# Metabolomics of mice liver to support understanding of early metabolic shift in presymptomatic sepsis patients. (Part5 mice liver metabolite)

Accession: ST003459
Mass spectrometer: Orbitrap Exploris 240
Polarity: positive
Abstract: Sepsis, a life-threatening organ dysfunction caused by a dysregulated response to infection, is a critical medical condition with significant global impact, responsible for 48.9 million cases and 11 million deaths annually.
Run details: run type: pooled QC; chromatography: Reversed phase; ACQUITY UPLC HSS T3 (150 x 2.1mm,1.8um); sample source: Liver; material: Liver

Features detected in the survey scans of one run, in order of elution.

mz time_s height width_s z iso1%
584.477 378 2.0e5 3 3 134
579.323 378 1.9e5 5 - -
876.215 378 1.9e5 3 2 146
330.212 378 1.7e5 3 - -
750.373 378 1.5e5 5 - -
324.190 379 1.2e6 3 - -
441.788 379 1.1e6 3 2 45
534.262 379 1.0e6 3 2 57
72.081 379 9.8e5 3 - -
213.160 379 9.4e5 3 - -
722.407 379 7.3e5 3 - -
337.203 379 5.8e5 3 - -
554.313 379 4.8e5 3 3 106
808.450 379 4.3e5 3 - -
505.620 379 3.6e5 3 - -
389.235 379 3.1e5 3 - -
132.102 379 3.1e5 4 - -
566.336 379 3.1e5 3 - -
629.675 379 2.9e5 3 3 116
654.354 379 1.2e5 5 - -
308.161 380 1.1e6 3 - -
704.997 380 9.6e5 3 - -
500.356 380 9.5e5 3 - -
612.846 380 7.4e5 3 2 65
704.796 380 7.1e5 3 - -
289.116 380 6.2e5 3 - -
546.966 380 6.1e5 3 3 97
642.316 380 5.7e5 3 2 64
409.208 380 5.6e5 3 - -
239.137 380 5.5e5 3 - -
880.993 380 5.0e5 2 - -
704.596 380 4.8e5 3 - -
368.229 380 4.4e5 3 - -
880.743 380 4.2e5 3 2 75
330.143 380 3.9e5 3 - -
705.398 380 3.7e5 2 - -
468.288 380 3.6e5 3 - -
673.039 380 3.5e5 2 3 68
250.681 380 3.3e5 3 - -
549.314 380 2.4e5 3 - -
169.086 380 2.2e5 5 - -
587.330 380 2.1e5 5 - -
452.237 380 1.7e5 3 - -
259.105 380 1.3e6 3 - -
295.165 380 6.9e5 3 - -
750.884 380 5.5e5 3 2 88
235.670 380 5.4e5 3 - -
353.722 380 3.6e5 3 - -
392.182 380 3.3e5 3 - -
183.102 380 3.3e5 5 - -
834.427 380 2.8e5 3 - -
300.192 380 2.5e5 5 - -
379.712 380 2.4e5 3 - -
834.678 380 1.8e5 3 - -
292.129 381 5.8e5 3 - -
458.310 381 4.3e5 3 - -
360.202 381 3.0e5 3 - -
694.905 381 2.8e5 3 - -
372.214 381 2.7e5 2 - -
388.725 381 2.6e5 3 - -
172.133 381 2.4e5 5 - -
655.353 381 1.7e5 5 1 65
199.144 381 1.5e5 5 - -
436.238 382 1.2e6 3 2 44
441.264 382 1.1e6 3 2 44
452.255 382 8.5e5 3 2 48
467.734 382 8.3e5 3 2 41
573.814 382 7.2e5 3 - -
696.373 382 6.7e5 3 3 111
659.384 382 6.7e5 3 2 80
678.339 382 6.6e5 3 2 69
464.196 382 5.3e5 3 - -
726.895 382 4.8e5 3 2 61
472.806 382 3.4e5 3 - -
364.701 382 3.3e5 3 - -
731.394 382 3.2e5 3 3 136
187.108 382 2.6e5 3 - -
503.325 382 2.6e5 3 - -
638.593 382 2.4e5 3 - -
418.265 382 2.3e5 4 - -
321.192 382 2.2e5 3 - -
569.805 382 1.8e5 3 - -
653.355 382 1.8e5 3 - -
691.353 382 1.3e6 3 1 32
584.341 382 1.2e6 3 1 27
327.202 382 1.1e6 3 - -
537.327 382 7.8e5 3 2 61
565.305 382 6.6e5 3 3 90
836.117 382 4.4e5 3 3 147
502.273 382 2.9e5 3 - -
590.668 382 2.7e5 3 - -
522.292 382 2.4e5 3 - -
489.948 382 2.2e5 3 3 95
261.145 382 2.1e5 3 - -
473.203 382 1.7e5 3 - -
631.343 382 1.6e5 3 - -
583.835 382 1.6e5 3 - -
568.323 382 1.5e5 3 - -
564.986 382 1.4e5 3 - -
708.396 382 1.3e5 3 - -
